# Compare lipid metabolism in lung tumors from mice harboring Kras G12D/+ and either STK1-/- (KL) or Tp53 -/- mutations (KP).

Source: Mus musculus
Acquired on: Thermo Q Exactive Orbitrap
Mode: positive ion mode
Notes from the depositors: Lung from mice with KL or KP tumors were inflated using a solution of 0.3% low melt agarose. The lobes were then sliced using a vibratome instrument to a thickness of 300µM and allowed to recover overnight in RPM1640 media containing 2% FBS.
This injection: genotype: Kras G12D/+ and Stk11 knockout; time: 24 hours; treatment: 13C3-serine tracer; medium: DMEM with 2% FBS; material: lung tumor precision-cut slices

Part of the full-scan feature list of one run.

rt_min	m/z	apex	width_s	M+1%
12.43	623.503	7.9e5	7	-
12.44	1513.101	4.5e6	5	53
12.44	606.509	4.4e6	5	53
12.44	741.560	3.5e6	7	-
12.44	1539.110	2.0e6	5	68
12.44	1492.075	1.3e6	7	-
12.44	1476.137	1.2e6	8	86
12.44	571.472	1.0e6	6	-
12.44	1524.136	8.5e5	5	-
12.45	738.543	5.2e6	7	56
12.45	1466.153	3.9e6	5	-
12.45	1338.871	2.8e6	12	51
12.45	806.607	1.2e6	10	-
12.45	604.538	1.0e6	13	-
12.45	790.536	3.7e6	8	-
12.45	1531.146	2.8e6	5	58
12.45	1468.166	1.3e6	7	-
12.45	1443.100	7.7e5	5	-
12.46	728.560	4.8e6	6	51
12.46	1462.122	4.5e6	5	99
12.46	860.616	2.0e6	9	-
12.46	886.632	1.1e6	9	61
12.46	1394.096	1.0e6	4	-
12.47	811.658	6.1e6	6	-
12.47	1488.133	5.9e6	7	-
12.47	1512.094	3.6e6	5	-
12.47	603.535	2.3e6	8	-
12.47	1424.105	9.6e5	4	-
12.47	1471.090	8.4e5	5	-
12.48	740.557	5.8e6	9	-
12.48	1624.212	1.3e6	8	-
12.48	1450.121	1.3e6	8	81
12.48	1442.096	7.6e5	5	-
12.49	1445.116	1.1e6	7	-
12.49	1395.099	9.6e5	4	-
12.49	818.570	7.1e5	4	-
12.50	1489.139	4.1e6	7	75
12.50	782.606	3.0e6	6	58
12.50	1512.137	1.6e6	9	133
12.50	1498.204	1.5e6	4	-
12.50	1396.110	1.4e6	5	83
12.50	714.544	1.2e6	7	-
12.50	1529.132	1.0e6	5	-
12.50	771.638	1.0e6	6	-
12.51	1480.166	7.0e6	9	69
12.51	1531.189	6.3e6	9	68
12.51	813.770	3.4e6	18	-
12.51	1554.190	2.7e6	4	96
12.51	1513.190	1.3e6	7	-
12.51	1469.175	9.5e5	5	-
12.51	565.483	8.8e5	8	-
12.51	706.574	6.9e5	3	-
12.51	1556.200	3.9e6	5	93
12.51	537.535	3.2e6	7	34
12.51	907.794	1.5e6	16	-
12.51	1446.125	1.0e6	7	-
12.51	858.598	9.2e5	6	-
12.51	1559.212	7.7e5	4	-
12.51	1484.103	7.4e5	3	-
12.52	1499.214	3.8e6	4	73
12.52	829.679	2.9e6	7	69
12.52	1497.200	1.7e6	7	-
12.52	639.499	1.2e6	6	-
12.52	758.605	1.1e6	6	-
12.52	1528.130	1.0e6	6	-
12.52	1502.154	8.2e5	8	84
12.52	765.525	7.5e5	12	-
12.52	1565.227	6.8e5	5	-
12.53	678.545	5.3e6	6	63
12.53	746.596	3.7e6	3	-
12.53	814.773	1.8e6	20	-
12.53	764.559	1.7e6	10	54
12.53	1515.197	1.1e6	9	-
12.53	686.201	9.3e5	5	-
12.54	778.626	3.4e6	6	-
12.54	684.203	2.3e6	5	-
12.54	970.719	1.4e6	4	81
12.54	1494.187	1.2e6	5	67
12.55	713.515	1.1e6	4	-
12.55	850.653	7.9e5	6	-
12.56	1464.174	3.6e6	5	79
12.56	950.818	3.0e6	19	-
12.56	1420.111	1.6e6	5	-
12.56	1436.105	1.5e6	6	-
12.56	1462.160	1.1e6	4	73
12.56	802.574	9.3e5	7	-
12.57	820.622	7.5e6	5	-
12.57	893.833	3.1e6	15	72
12.57	1422.127	3.0e6	5	105
12.57	895.759	1.5e6	13	-
12.57	1404.081	1.4e6	5	111
12.57	1496.104	1.3e6	3	49
12.57	1438.114	1.1e6	3	-
12.57	874.632	9.9e5	4	-
12.57	1566.229	7.4e5	5	-
12.57	623.503	6.7e5	8	-
12.58	797.653	4.7e6	6	63
12.58	901.805	3.2e6	25	42
12.58	1472.143	2.6e6	5	75
12.58	1454.097	2.6e6	5	99
12.58	778.576	2.5e6	5	-
12.58	906.792	2.1e6	23	-
12.58	1514.194	2.0e6	6	-
12.58	561.524	1.9e6	5	45
12.58	661.613	1.9e6	5	-
12.58	894.755	1.4e6	11	-
12.58	949.796	1.4e6	5	-
12.58	685.204	1.3e6	6	-
12.58	828.642	1.2e6	5	-
12.58	1471.134	9.7e5	9	-
12.58	531.462	8.9e5	18	-
12.58	1497.150	7.8e5	5	-
12.58	1580.200	7.1e5	4	87
12.58	788.543	6.7e5	13	-
12.58	575.541	3.8e6	5	37
12.58	1421.116	1.4e6	5	-
12.58	808.622	1.2e6	6	34
12.58	1520.105	1.1e6	5	62
12.58	716.596	1.0e6	5	-
12.58	570.509	9.3e5	5	-
12.58	1191.810	8.8e5	3	-
12.58	1540.208	7.9e5	10	-
12.58	833.586	7.8e5	4	-
12.59	540.504	5.3e6	5	37
12.59	1313.869	9.1e5	5	86
12.60	1437.109	1.5e6	7	-
12.60	1504.115	1.5e6	4	-
12.60	535.472	1.1e6	7	-
12.61	808.739	6.1e6	37	54
12.61	1533.201	1.8e6	12	72
12.61	1499.166	1.3e6	13	-
12.61	1448.142	1.3e6	7	53
12.61	1490.190	8.4e5	5	-
12.61	859.758	8.0e5	14	-
12.61	1562.152	7.9e5	5	-
12.61	816.588	6.7e5	7	-
12.61	613.480	6.5e5	5	-
12.61	818.706	6.4e5	3	-
12.62	1466.187	3.2e6	7	83
12.62	689.514	1.6e6	5	46
12.62	856.775	1.1e6	10	-
12.62	976.832	7.2e5	7	-
12.63	756.635	3.4e6	7	65
12.63	773.578	1.5e6	6	-
12.63	852.743	9.6e5	18	-
12.64	848.616	4.2e6	6	64
12.64	1583.219	2.2e6	8	128
12.64	1492.206	1.8e6	4	82
12.64	510.525	1.4e6	5	-
12.64	981.868	1.3e6	12	-
12.64	1588.170	1.2e6	7	74
12.64	563.540	1.1e6	5	54
12.64	1478.097	9.6e5	5	104
12.64	962.792	9.2e5	6	68
12.64	1536.137	8.6e5	9	82
12.64	1565.174	7.7e5	4	89
12.64	1544.107	6.6e5	5	-
12.65	1342.928	5.7e6	4	106
12.65	798.541	3.0e6	5	41
12.65	779.566	2.8e6	4	-
12.65	685.435	1.6e6	5	45
12.65	1510.123	1.5e6	4	69
12.65	1560.222	1.4e6	7	-
12.65	723.511	1.3e6	4	-
12.65	1481.116	1.3e6	4	-
12.65	952.824	1.0e6	5	-
12.65	1542.221	8.8e5	5	91
12.65	781.620	8.7e5	6	-
12.65	895.839	8.3e5	14	-
12.65	1108.773	8.2e5	4	-
12.65	1608.230	6.5e5	4	-
12.65	835.669	2.7e6	6	60
12.65	666.517	1.9e6	6	-
12.65	1552.112	1.2e6	3	79
12.65	1340.887	1.2e6	4	-
12.65	644.525	1.0e6	6	-
12.65	1546.119	8.8e5	8	110
12.65	1542.963	7.2e5	5	-
12.66	607.391	1.8e6	5	42
12.66	687.495	1.5e6	5	58
12.66	1529.116	1.5e6	7	86
12.66	858.754	1.3e6	17	-
12.66	814.692	9.0e5	5	-
12.66	1590.178	7.1e5	4	-
12.67	524.540	5.7e6	5	38
12.67	937.753	8.0e5	6	-
12.68	566.551	7.2e6	5	42
12.68	665.514	4.8e6	5	-
12.68	615.498	3.5e6	5	41
12.68	647.503	2.4e6	5	44
12.68	964.780	6.9e5	5	69
12.69	1508.199	4.7e6	5	99
12.69	1482.184	3.9e6	7	70
12.69	1538.153	3.6e6	5	80
12.69	1558.214	3.3e6	5	81
12.69	1574.211	2.7e6	5	102
12.69	1134.788	1.5e6	6	84
12.69	597.488	1.5e6	12	56
12.69	551.550	9.4e5	3	-
12.69	1564.166	9.0e5	9	-
12.69	1500.171	7.6e5	7	-
12.70	1549.200	1.6e6	6	-
12.70	1521.231	1.0e6	3	46
12.70	1464.136	8.4e5	7	109
12.70	931.851	7.0e5	3	-
12.71	824.616	6.0e6	7	52
12.71	822.628	2.8e6	3	-
12.71	687.629	1.9e6	5	58
12.71	876.670	1.1e6	5	66
12.71	736.612	1.0e6	4	-
12.71	1665.337	6.6e5	4	-
12.71	859.643	6.4e5	4	-
12.72	1496.163	6.8e6	6	85
12.72	802.574	1.6e6	6	-
12.72	1528.113	1.3e6	8	-
12.72	1547.248	1.0e6	8	-
12.72	1545.167	6.4e5	5	-
12.72	755.568	2.4e6	2	-
12.72	591.498	2.3e6	13	48
12.72	1582.215	1.8e6	4	-
12.72	1562.214	6.8e5	4	-
12.72	1470.134	6.5e5	6	-
12.73	774.541	3.5e6	7	56
12.73	1504.112	2.2e6	5	86
12.73	1531.131	7.4e5	9	-
12.73	716.595	6.8e5	8	-
12.74	555.477	2.1e6	5	49
12.74	1541.171	1.9e6	9	-
12.74	1548.192	1.7e6	15	-
12.74	1600.225	1.7e6	8	96
12.74	1490.152	1.6e6	8	88
12.74	936.751	1.2e6	10	-
12.74	826.728	7.0e5	10	-
12.75	732.590	6.4e6	13	50
12.75	862.632	5.6e6	13	64
12.75	1522.178	3.0e6	13	-
12.75	800.557	2.3e6	6	59
12.75	663.495	1.5e6	4	50
12.75	611.540	1.2e6	8	-
12.75	620.525	7.7e5	4	-
12.76	541.483	6.6e6	5	48
12.76	641.514	5.1e6	5	50
12.76	803.577	9.5e5	5	-
12.76	836.543	8.5e5	15	-
12.76	888.776	6.4e5	6	-
12.77	563.465	6.5e6	5	39
12.77	883.758	4.8e6	16	37
12.77	852.713	3.1e6	8	31
12.77	596.525	1.8e6	5	35
12.77	580.594	1.1e6	4	-
12.77	598.604	8.3e5	4	-
12.77	1103.941	8.0e5	3	-
12.77	618.567	7.4e5	6	-
12.77	874.786	7.2e5	3	-
12.78	623.503	2.2e6	6	46
12.78	867.684	1.6e6	8	54
12.78	561.488	1.3e6	5	-
12.78	551.504	1.1e6	20	-
12.78	782.650	1.1e6	8	60
12.78	1548.251	8.4e5	6	81
12.78	1030.880	6.4e5	17	-
12.79	980.864	1.2e6	24	-
12.79	851.635	8.4e5	4	-
12.79	613.555	7.5e5	6	-
12.79	1501.138	7.2e5	5	-
12.79	807.635	1.8e6	5	60
12.79	799.630	1.6e6	5	-
12.79	1586.239	7.8e5	3	-
12.79	670.540	7.7e5	5	-
12.80	1550.211	7.5e6	5	85
12.80	757.708	3.0e6	11	49
12.80	639.496	1.4e6	5	55
12.80	1498.122	1.4e6	5	68
12.80	1509.164	1.4e6	3	54
12.80	702.321	8.6e5	5	-
12.81	617.514	7.3e6	5	48
12.81	780.581	3.6e6	10	-
12.81	605.550	3.1e6	6	45
12.81	1566.183	9.9e5	6	105
12.81	550.555	7.8e5	10	-
12.81	1564.170	6.7e5	4	-
12.82	708.557	5.2e6	9	62
12.82	1021.805	1.6e6	23	-
12.82	1542.180	1.6e6	8	106
12.82	532.439	1.3e6	5	-
12.82	515.413	1.2e6	5	-
12.82	551.551	7.3e5	4	-
12.83	1534.177	3.6e6	4	68
12.83	1523.182	2.5e6	13	-
12.83	574.556	1.7e6	7	49
12.83	1492.132	1.3e6	3	77
12.83	1506.184	1.1e6	8	-
12.84	730.576	5.1e6	7	50
12.84	592.566	1.4e6	6	55
12.84	1524.136	8.7e5	4	78
12.84	1561.235	8.2e5	3	-
12.84	1609.247	7.8e5	7	-
12.85	1600.282	5.8e6	5	55
12.85	808.667	5.8e6	6	55
12.85	1573.262	2.0e6	6	99
12.85	1557.232	2.0e6	6	-
12.85	1626.243	1.7e6	4	108
12.85	1559.238	1.2e6	4	-
12.85	1584.189	1.1e6	4	110
12.85	1509.207	8.6e5	6	-
12.85	806.683	7.9e5	7	-
12.86	769.622	3.3e6	7	51
12.86	860.614	1.4e6	6	-
12.86	791.659	8.8e5	4	64
12.86	655.566	6.9e5	6	-
12.86	716.559	1.7e6	7	-
12.86	1356.911	1.4e6	4	61
12.86	1608.249	1.3e6	4	-
12.86	1649.299	1.0e6	7	92
12.87	766.611	5.6e6	8	51
12.87	1599.279	5.5e6	6	-
12.87	805.680	1.2e6	7	-
12.87	614.514	1.0e6	3	-
12.87	802.677	9.5e5	5	-
12.87	826.572	8.6e5	7	-
12.87	849.623	8.5e5	12	-
12.87	710.563	7.7e5	7	-
12.87	1565.232	6.9e5	5	106
12.87	691.530	6.4e5	6	-
12.88	1622.331	3.7e6	5	84
12.88	946.719	2.9e6	6	58
12.88	1545.231	1.6e6	5	75
12.88	818.566	1.1e6	8	-
12.88	1022.808	7.4e5	8	-
12.89	1602.288	1.2e6	5	-
12.89	1575.271	1.1e6	7	-
12.89	1607.245	1.1e6	5	-
12.90	1340.887	3.7e6	10	-
12.90	764.662	1.9e6	7	-
12.90	694.650	8.0e5	23	-
12.90	650.645	7.0e5	6	-
12.91	569.570	7.3e6	5	-
12.91	640.603	4.2e6	17	48
12.91	1020.801	2.4e6	20	-
12.91	774.637	1.1e6	4	73
12.91	538.520	6.7e5	7	-
12.92	780.591	5.9e6	6	48
12.92	726.588	1.1e6	4	-
12.92	1136.804	9.8e5	5	-
12.92	605.454	9.7e5	5	-
12.92	820.584	9.1e5	6	64
12.93	589.480	6.7e6	7	41
12.93	851.710	4.4e6	33	-
12.93	955.727	8.1e5	4	-
12.93	758.606	7.0e5	15	-
12.93	646.561	6.4e5	7	-
12.93	1155.971	6.4e5	3	-
12.93	1339.883	5.5e6	9	-
12.93	974.798	2.1e6	15	-
12.93	1341.889	1.9e6	8	44
12.93	767.578	1.8e6	12	-
12.93	826.633	1.3e6	9	59
12.93	1361.865	8.1e5	7	72
12.93	740.603	7.9e5	12	-
12.93	994.716	6.5e5	6	-
12.94	972.735	7.3e6	6	62
12.94	646.541	6.5e5	6	-
12.95	862.632	5.0e6	7	57
12.95	828.692	1.9e6	6	60
12.95	760.621	1.8e6	8	44
12.95	600.571	1.5e6	6	55
12.95	954.724	1.1e6	6	-
12.95	976.833	1.1e6	23	-
12.96	618.582	2.2e6	7	42
12.96	790.559	2.1e6	50	-
12.96	790.575	1.1e6	7	45
12.97	718.597	1.4e6	5	56
12.97	837.547	7.8e5	9	-
12.98	621.485	4.2e6	6	-
12.98	590.514	8.4e5	5	-
12.98	704.522	6.8e5	12	-
12.99	679.470	1.7e6	4	-
12.99	977.748	7.7e5	15	-
12.99	815.554	6.6e5	12	-
12.99	670.540	6.4e5	5	-
12.99	581.493	2.7e6	5	61
12.99	950.779	1.5e6	8	73
12.99	846.601	1.4e6	4	-
12.99	963.795	1.2e6	14	46
12.99	804.626	9.3e5	8	77
12.99	645.558	9.1e5	14	-
12.99	914.851	8.5e5	6	-
12.99	749.589	7.9e5	5	-
12.99	810.637	7.5e5	4	-
13.00	798.638	5.0e6	12	-
13.00	622.489	1.9e6	6	-
13.00	812.543	1.5e6	23	-
13.00	931.851	1.0e6	9	-
13.00	903.743	7.6e5	9	-
13.00	913.805	7.4e5	20	-
13.01	772.585	4.5e6	9	44
13.01	941.699	3.6e6	14	80
13.01	888.647	2.9e6	7	47
13.02	973.795	5.3e6	15	-
13.02	951.821	2.1e6	16	-
